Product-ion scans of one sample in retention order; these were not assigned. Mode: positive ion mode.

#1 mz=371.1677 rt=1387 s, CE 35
203.0466 | 1.00
303.1411 | 0.02

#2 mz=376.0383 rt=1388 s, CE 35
307.9781 | 1.00

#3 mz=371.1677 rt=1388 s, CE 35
203.0457 | 1.00

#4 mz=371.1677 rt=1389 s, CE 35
203.0751 | 1.00

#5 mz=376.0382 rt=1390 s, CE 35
307.9846 | 1.00

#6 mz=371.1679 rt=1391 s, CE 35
203.0455 | 1.00
271.0645 | 0.03

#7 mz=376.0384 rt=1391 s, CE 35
307.9548 | 1.00

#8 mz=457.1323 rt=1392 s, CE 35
143.1509 | 0.24
185.2003 | 0.04
245.1826 | 0.03
277.0313 | 0.05
278.0228 | 0.03
287.1688 | 0.33
288.2747 | 0.02
305.2401 | 0.16
333.7974 | 0.02
337.1221 | 0.20
338.0987 | 0.02
395.2850 | 0.02
411.2768 | 0.03
413.2139 | 0.05
434.1510 | 0.02
439.2434 | 1.00
448.1035 | 0.04

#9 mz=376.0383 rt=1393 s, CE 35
307.9663 | 1.00

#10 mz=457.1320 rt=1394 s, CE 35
143.1500 | 0.64
185.1443 | 0.17
199.2010 | 0.04
212.0728 | 0.03
213.0078 | 0.04
215.1414 | 0.09
245.2471 | 0.09
259.0636 | 0.03
277.2023 | 0.06
277.9801 | 0.04
287.1599 | 0.75
288.1971 | 0.07
289.0326 | 0.03
295.1705 | 0.06
297.1846 | 0.03
305.1784 | 0.37
312.9638 | 0.03
337.1072 | 0.80
338.0433 | 0.04
345.9970 | 0.08
366.8364 | 0.05
371.3000 | 0.08
411.1823 | 0.06
413.2386 | 0.12
420.7670 | 0.03
433.1988 | 0.04
439.2098 | 1.00
447.9434 | 0.10

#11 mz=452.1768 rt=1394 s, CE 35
153.0814 | 0.03
171.0396 | 0.03
279.0714 | 0.22
296.9392 | 0.03
315.0302 | 1.00
434.6812 | 0.15

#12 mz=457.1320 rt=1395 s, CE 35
143.1266 | 0.92
144.1612 | 0.04
175.0595 | 0.05
185.1138 | 0.20
199.2366 | 0.03
214.9962 | 0.08
230.9203 | 0.05
237.0377 | 0.04
276.8622 | 0.04
287.1377 | 0.98
288.1935 | 0.07
295.1202 | 0.10
302.8373 | 0.03
305.1805 | 0.69
306.3570 | 0.04
328.1061 | 0.08
337.1306 | 1.00
338.0889 | 0.18
346.3266 | 0.04
353.2886 | 0.03
397.8463 | 0.04
409.7531 | 0.08
413.3281 | 0.10
414.1776 | 0.07
433.3055 | 0.03
434.0349 | 0.05
439.1176 | 0.68
448.1096 | 0.19

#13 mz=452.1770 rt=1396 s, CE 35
153.0376 | 0.03
171.0014 | 0.03
279.0998 | 0.23
297.0482 | 0.03
315.0510 | 1.00
434.1983 | 0.02
434.8034 | 0.12

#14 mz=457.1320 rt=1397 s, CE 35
143.1329 | 0.76
185.1024 | 0.17
186.0099 | 0.05
213.2354 | 0.04
215.2232 | 0.03
237.1428 | 0.04
245.0583 | 0.03
287.0983 | 1.00
294.2262 | 0.04
295.1754 | 0.06
303.0840 | 0.08
305.1518 | 0.53
317.9779 | 0.05
327.8384 | 0.09
337.0827 | 0.66
338.2488 | 0.05
346.1794 | 0.15
367.2747 | 0.04
377.4419 | 0.04
386.4091 | 0.04
395.1638 | 0.05
411.0492 | 0.14
412.7225 | 0.06
424.1526 | 0.04
433.3177 | 0.16
439.3026 | 0.45
440.4813 | 0.04
448.2162 | 0.05

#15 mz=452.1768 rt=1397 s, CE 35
153.0389 | 0.03
171.0450 | 0.03
279.0939 | 0.23
297.0509 | 0.03
315.0411 | 1.00
434.7194 | 0.16

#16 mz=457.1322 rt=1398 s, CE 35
143.1157 | 0.64
165.1813 | 0.03
171.1577 | 0.03
185.1150 | 0.14
199.1633 | 0.04
213.2043 | 0.04
237.2594 | 0.09
287.1412 | 1.00
288.2168 | 0.03
295.0882 | 0.06
302.0414 | 0.03
303.2012 | 0.05
305.1454 | 0.51
318.0312 | 0.07
327.0952 | 0.03
328.2333 | 0.04
337.1754 | 0.63
356.8426 | 0.03
371.2507 | 0.04
376.3124 | 0.05
381.3142 | 0.05
396.7463 | 0.06
411.1068 | 0.11
413.1606 | 0.11
433.1318 | 0.10
433.8031 | 0.08
439.1597 | 0.20
448.2259 | 0.08

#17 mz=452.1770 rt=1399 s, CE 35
153.0400 | 0.03
171.0600 | 0.03
279.0568 | 0.23
297.0144 | 0.03
315.0163 | 1.00
434.7104 | 0.14

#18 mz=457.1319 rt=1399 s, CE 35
143.0739 | 0.51
144.9739 | 0.02
185.1304 | 0.15
199.2458 | 0.04
213.1322 | 0.04
237.0643 | 0.02
238.2118 | 0.04
287.2187 | 1.00
288.1204 | 0.09
295.1425 | 0.04
303.1131 | 0.04
305.0739 | 0.45
313.2486 | 0.03
318.0251 | 0.05
337.1252 | 0.50
338.3780 | 0.05
350.1035 | 0.04
376.1902 | 0.03
378.3473 | 0.02
387.3063 | 0.02
392.9184 | 0.03
409.2777 | 0.08
411.0442 | 0.10
413.1791 | 0.12
424.6817 | 0.09
427.8563 | 0.05
432.7905 | 0.11
439.0217 | 0.13

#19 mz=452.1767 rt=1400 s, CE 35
153.1131 | 0.03
171.1294 | 0.03
279.1381 | 0.22
297.1161 | 0.03
315.0388 | 1.00
434.3157 | 0.03
434.9304 | 0.12

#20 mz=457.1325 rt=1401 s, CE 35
143.1413 | 0.96
167.0606 | 0.05
175.1180 | 0.08
181.1273 | 0.04
185.1131 | 0.16
215.1882 | 0.05
227.1877 | 0.04
237.1862 | 0.06
269.1755 | 0.07
287.1751 | 1.00
295.0701 | 0.08
303.2297 | 0.10
305.1999 | 0.61
315.7136 | 0.13
337.0130 | 0.87
338.1150 | 0.13
344.8602 | 0.05
346.1152 | 0.05
367.3256 | 0.04
371.1086 | 0.04
390.2115 | 0.11
396.1591 | 0.05
411.1321 | 0.33
425.7955 | 0.04
433.1578 | 0.12
439.2479 | 0.15
440.4563 | 0.04
447.8629 | 0.12

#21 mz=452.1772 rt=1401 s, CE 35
153.0260 | 0.03
171.0183 | 0.03
279.0658 | 0.23
296.9415 | 0.03
315.0456 | 1.00
434.7810 | 0.13

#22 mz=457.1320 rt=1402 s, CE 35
143.1366 | 0.74
198.9874 | 0.07
213.1148 | 0.04
215.1028 | 0.06
237.2251 | 0.05
262.1690 | 0.04
277.0827 | 0.05
287.1134 | 1.00
288.0175 | 0.05
295.2497 | 0.14
305.2985 | 0.37
312.9769 | 0.08
318.3409 | 0.04
337.1595 | 0.84
338.2434 | 0.04
347.3166 | 0.06
348.3226 | 0.05
350.3513 | 0.06
376.0437 | 0.04
392.9058 | 0.06
409.3851 | 0.06
411.2278 | 0.38
413.2162 | 0.09
424.4974 | 0.06
433.1147 | 0.16
433.7672 | 0.04
439.2098 | 0.17
440.1902 | 0.04

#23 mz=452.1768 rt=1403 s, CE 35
153.1263 | 0.03
171.0578 | 0.03
279.1090 | 0.23
297.1527 | 0.02
315.0178 | 1.00
434.8919 | 0.13

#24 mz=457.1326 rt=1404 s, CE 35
143.1474 | 0.73
174.9117 | 0.07
185.1205 | 0.14
213.1315 | 0.07
215.2641 | 0.04
237.2110 | 0.08
287.2536 | 0.91
288.2387 | 0.04
295.1087 | 0.15
302.8915 | 0.05
305.1663 | 0.38
319.1148 | 0.04
321.1329 | 0.04
328.1644 | 0.04
333.0547 | 0.06
337.0571 | 1.00
337.9780 | 0.04
355.4318 | 0.10
376.2252 | 0.16
388.2195 | 0.06
392.9118 | 0.08
411.1777 | 0.99
412.7853 | 0.11
413.3875 | 0.18
423.9447 | 0.05
433.1002 | 0.07
439.0554 | 0.34
448.4934 | 0.11

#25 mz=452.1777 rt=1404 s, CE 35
153.1227 | 0.03
171.1086 | 0.03
279.0973 | 0.23
296.9671 | 0.03
315.0367 | 1.00
434.1427 | 0.02
434.8581 | 0.13

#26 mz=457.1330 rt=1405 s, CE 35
143.0925 | 0.67
185.1335 | 0.13
214.9969 | 0.03
259.1272 | 0.04
287.1821 | 0.64
288.1346 | 0.07
295.2448 | 0.14
297.2206 | 0.05
305.1658 | 0.64
305.8088 | 0.09
318.2383 | 0.08
320.7323 | 0.06
327.9887 | 0.12
337.0896 | 1.00
346.2315 | 0.07
353.0580 | 0.06
355.1021 | 0.05
371.0671 | 0.09
381.3906 | 0.04
393.2646 | 0.17
409.3408 | 0.04
411.2331 | 0.77
413.3919 | 0.09
432.9793 | 0.04
435.9844 | 0.09
439.2166 | 0.40
440.3634 | 0.04
448.2585 | 0.36

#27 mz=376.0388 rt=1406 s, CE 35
307.9796 | 1.00

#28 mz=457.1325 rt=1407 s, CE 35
143.1605 | 0.55
185.1324 | 0.11
237.1674 | 0.05
247.1125 | 0.04
277.1369 | 0.08
287.1930 | 0.71
288.2214 | 0.09
295.2166 | 0.05
303.3141 | 0.07
305.0544 | 0.41
337.1989 | 0.50
338.1553 | 0.04
345.0164 | 0.07
345.8521 | 0.07
371.3232 | 0.07
376.3187 | 0.12
381.0905 | 0.07
393.1336 | 0.06
395.2105 | 0.04
396.2453 | 0.03
411.1611 | 1.00
413.2330 | 0.38
421.2016 | 0.05
428.2315 | 0.05
433.3728 | 0.07
439.1150 | 0.43
448.2403 | 0.09
450.7501 | 0.04

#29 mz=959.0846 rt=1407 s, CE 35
361.1538 | 0.03
389.0176 | 0.03
469.0342 | 0.06
470.1266 | 0.04
577.1233 | 0.13
595.1561 | 0.04
597.1352 | 0.02
603.0726 | 0.02
621.1374 | 0.08
639.0728 | 0.74
745.1048 | 0.02
789.0900 | 0.02
807.0366 | 0.03
897.0076 | 0.15
915.0850 | 1.00
941.0076 | 0.31

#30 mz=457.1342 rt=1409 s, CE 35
143.1421 | 0.66
167.1512 | 0.05
184.8589 | 0.07
213.2291 | 0.06
287.1864 | 0.84
291.0942 | 0.06
295.2223 | 0.09
305.1590 | 0.43
309.1972 | 0.07
328.2527 | 0.10
331.4090 | 0.08
335.0139 | 0.16
337.1512 | 0.61
353.3046 | 0.08
375.9179 | 0.10
384.0623 | 0.05
389.1095 | 0.06
393.0209 | 0.16
395.4312 | 0.05
411.1074 | 1.00
413.2459 | 0.54
414.2475 | 0.06
420.9131 | 0.15
425.9598 | 0.05
428.2812 | 0.12
439.1258 | 0.67
446.0230 | 0.08
448.1590 | 0.06

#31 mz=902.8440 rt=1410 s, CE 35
341.1888 | 0.26
565.9114 | 0.31
591.0811 | 0.57
600.1578 | 0.71
641.7250 | 0.22
649.1846 | 0.25
722.2584 | 0.25
728.9011 | 0.59
729.9304 | 0.41
740.2253 | 0.29
788.2485 | 0.24
796.2713 | 0.22
803.1109 | 0.22
804.6096 | 0.21
807.2529 | 0.31
815.1855 | 0.34
816.5502 | 1.00
817.5856 | 0.23
841.3455 | 0.58
854.5441 | 0.39
857.0878 | 0.44
864.8513 | 0.25
866.3008 | 0.34
872.1331 | 0.36
875.0051 | 0.24
880.4129 | 0.32
884.0345 | 0.41
885.0295 | 0.55

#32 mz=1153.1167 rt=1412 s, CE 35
364.8578 | 0.16
371.0988 | 0.14
487.4317 | 0.13
513.1244 | 0.20
648.0719 | 0.14
654.4181 | 0.16
671.1759 | 0.11
721.2645 | 0.13
723.7866 | 0.16
768.5347 | 0.20
788.6834 | 0.58
810.7003 | 0.12
812.9471 | 0.21
822.3036 | 0.16
829.2748 | 0.12
832.7626 | 0.26
880.5989 | 0.44
982.5580 | 0.45
990.0035 | 0.11
991.3306 | 0.38
994.1666 | 0.19
997.4149 | 0.18
1020.2935 | 0.29
1098.6842 | 0.25
1111.9794 | 0.12
1121.7832 | 0.43
1124.2064 | 0.53
1134.9196 | 1.00

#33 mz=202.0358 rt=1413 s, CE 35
105.1361 | 0.03
137.0516 | 0.06
138.0667 | 0.21
138.9769 | 0.02
158.1098 | 0.02
159.0588 | 0.14
160.2084 | 0.26
161.0043 | 0.13
166.0072 | 0.35
167.0617 | 0.31
173.9132 | 1.00
175.0098 | 0.21
181.0429 | 0.45
184.0507 | 0.14
189.8289 | 0.14
192.9572 | 0.14

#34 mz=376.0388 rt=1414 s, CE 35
307.9865 | 1.00

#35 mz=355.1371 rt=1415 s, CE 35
163.0982 | 0.14
185.1252 | 0.11
193.1035 | 1.00
194.0513 | 0.02
203.1997 | 0.02
235.1804 | 0.28
259.1700 | 0.02
265.1343 | 0.08
265.8538 | 0.03
273.7051 | 0.03
274.3126 | 0.03
289.1389 | 0.13
295.2138 | 0.02
300.9945 | 0.03
319.2532 | 0.07
327.1957 | 0.39
337.2207 | 0.28

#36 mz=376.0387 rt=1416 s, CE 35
307.9844 | 1.00

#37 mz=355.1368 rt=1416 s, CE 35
145.0658 | 0.02
163.1429 | 0.24
185.1108 | 0.13
193.0722 | 1.00
235.1780 | 0.39
259.0703 | 0.03
265.1577 | 0.04
273.2970 | 0.02
274.2351 | 0.04
289.1093 | 0.09
295.2568 | 0.03
319.1909 | 0.08
327.1756 | 0.40
337.2327 | 0.25
346.3670 | 0.02

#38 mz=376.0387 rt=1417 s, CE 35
307.9976 | 1.00

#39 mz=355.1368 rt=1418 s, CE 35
163.1281 | 0.33
185.0510 | 0.09
193.1457 | 1.00
203.0862 | 0.02
235.1644 | 0.42
259.1798 | 0.03
265.0414 | 0.04
289.1895 | 0.06
295.3657 | 0.03
301.1787 | 0.02
319.1003 | 0.07
327.2368 | 0.35
328.3398 | 0.03
337.1299 | 0.22

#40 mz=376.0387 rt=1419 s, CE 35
307.9566 | 1.00

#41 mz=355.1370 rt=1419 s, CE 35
145.0632 | 0.06
163.1103 | 0.69
185.0801 | 0.13
193.1003 | 1.00
203.1486 | 0.02
235.1260 | 0.42
259.1265 | 0.03
265.0228 | 0.04
274.1382 | 0.05
289.2549 | 0.06
299.2738 | 0.03
319.0878 | 0.06
327.2097 | 0.30
328.2485 | 0.03
337.1541 | 0.34
339.3373 | 0.03
346.3075 | 0.03

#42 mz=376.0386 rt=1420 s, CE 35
307.9723 | 1.00

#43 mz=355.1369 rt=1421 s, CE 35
145.0104 | 0.02
163.1471 | 0.96
185.1627 | 0.10
193.0696 | 1.00
217.1447 | 0.02
235.0900 | 0.36
259.2230 | 0.03
265.1985 | 0.06
274.2402 | 0.05
289.1861 | 0.15
295.2397 | 0.02
301.1500 | 0.03
319.1185 | 0.09
327.2388 | 0.37
337.1427 | 0.33
346.2334 | 0.03

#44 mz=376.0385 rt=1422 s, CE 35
307.9378 | 1.00

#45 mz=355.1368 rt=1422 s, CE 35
144.9930 | 0.06
163.1106 | 1.00
185.1912 | 0.08
193.0746 | 0.60
235.1789 | 0.26
265.1661 | 0.06
274.2414 | 0.10
289.1302 | 0.10
295.1619 | 0.02
301.2229 | 0.04
319.1127 | 0.07
327.1493 | 0.18
337.1367 | 0.29

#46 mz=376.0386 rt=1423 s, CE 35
307.9777 | 1.00

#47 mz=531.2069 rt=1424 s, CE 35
203.1871 | 0.22
274.9575 | 0.06
276.2388 | 0.04
285.0583 | 0.05
309.0822 | 0.18
343.2111 | 0.03
347.1465 | 0.27
351.3065 | 0.65
352.3990 | 0.10
355.1069 | 0.09
365.1962 | 0.14
369.3185 | 0.28
370.1577 | 0.06
401.7477 | 0.05
411.3079 | 0.05
445.1638 | 0.27
450.1619 | 0.06
463.4350 | 0.04
471.3433 | 1.00
472.1539 | 0.03
473.1373 | 0.07
487.4446 | 0.04
495.0620 | 0.04
501.5861 | 0.05
507.9585 | 0.10
513.2388 | 0.85
514.4667 | 0.03
522.4484 | 0.07

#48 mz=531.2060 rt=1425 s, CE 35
203.2199 | 0.08
245.1339 | 0.03
275.0696 | 0.04
309.2267 | 0.08
347.1302 | 0.05
351.1877 | 0.54
355.2776 | 0.02
365.2557 | 0.04
369.1960 | 0.17
411.3101 | 0.05
441.4339 | 0.02
445.1940 | 0.12
471.2141 | 1.00
472.2914 | 0.06
513.2070 | 0.56
514.4363 | 0.03

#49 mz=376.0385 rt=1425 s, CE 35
307.9603 | 1.00

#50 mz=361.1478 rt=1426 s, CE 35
181.0787 | 0.04
185.0609 | 0.07
199.1127 | 0.16
203.0692 | 0.15
299.2053 | 0.49
315.1501 | 1.00
343.2480 | 0.13

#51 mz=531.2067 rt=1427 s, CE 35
203.0812 | 0.02
347.1389 | 0.03
351.2507 | 0.26
369.1351 | 0.17
411.2372 | 0.06
445.2094 | 0.06
471.2316 | 1.00
472.2609 | 0.04
513.2763 | 0.34
514.2300 | 0.03
522.4619 | 0.02

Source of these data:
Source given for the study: Eucalyptus camaldulensis
Instrument: LTQ-FT (Thermo Fisher Scientific)
Sample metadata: organism: Eucalyptus camaldulensis; isolate: KDRI2022_SE32_EC0001; tissue: leaf
Title: Eucalyptus camaldulensis leaf metabolite analysis
Accession: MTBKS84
